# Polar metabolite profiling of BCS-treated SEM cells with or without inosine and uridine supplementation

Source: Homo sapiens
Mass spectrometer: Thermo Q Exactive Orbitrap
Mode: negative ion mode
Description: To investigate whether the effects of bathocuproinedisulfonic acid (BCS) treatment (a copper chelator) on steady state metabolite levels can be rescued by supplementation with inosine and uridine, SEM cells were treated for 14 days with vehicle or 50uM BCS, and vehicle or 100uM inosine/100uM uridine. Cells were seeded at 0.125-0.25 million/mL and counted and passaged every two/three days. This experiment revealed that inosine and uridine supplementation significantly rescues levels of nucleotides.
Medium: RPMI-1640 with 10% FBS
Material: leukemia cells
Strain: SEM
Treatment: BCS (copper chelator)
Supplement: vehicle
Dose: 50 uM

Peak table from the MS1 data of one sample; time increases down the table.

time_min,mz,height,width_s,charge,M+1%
11.22,174.965,9.3e4,15,-,-
11.22,208.987,7.6e4,7,-,-
11.22,380.544,7.1e4,6,-,-
11.22,123.903,7.0e4,30,-,-
11.22,305.985,6.6e4,12,-,-
11.22,510.078,6.4e4,21,-,-
11.22,216.020,6.2e4,45,-,-
11.22,249.062,6.1e4,12,-,-
11.22,101.061,6.1e4,20,-,-
11.24,272.992,1.4e5,31,-,-
11.24,521.020,7.0e4,7,-,-
11.24,397.043,4.7e4,25,-,-
11.26,98.967,1.5e5,7,-,-
11.26,231.051,8.7e4,25,-,-
11.26,528.992,7.2e4,9,-,-
11.26,218.039,5.5e4,14,-,-
11.26,113.037,5.4e4,27,-,-
11.26,116.008,5.4e4,7,-,-
11.26,130.016,5.2e4,34,-,-
11.26,389.985,4.8e4,12,-,-
11.28,138.972,2.9e5,17,-,-
11.28,411.048,2.6e5,21,-,-
11.28,303.036,2.5e5,28,1,21
11.28,216.910,2.5e5,36,-,-
11.28,391.020,1.4e5,12,-,-
11.28,509.059,1.3e5,18,-,-
11.28,171.031,6.5e4,32,-,-
11.28,398.967,5.5e4,14,-,-
11.28,368.966,4.6e4,13,-,-
11.28,136.005,4.6e4,11,-,-
11.30,87.009,8.2e5,9,-,-
11.30,293.051,5.8e5,23,-,-
11.30,112.989,5.0e5,20,-,-
11.30,194.928,3.1e5,32,-,-
11.30,511.075,2.0e5,24,-,-
11.30,272.041,1.7e5,17,-,-
11.30,185.010,1.2e5,88,-,-
11.30,154.063,7.3e4,34,-,-
11.30,294.179,5.9e4,12,-,-
11.30,467.067,5.7e4,7,-,-
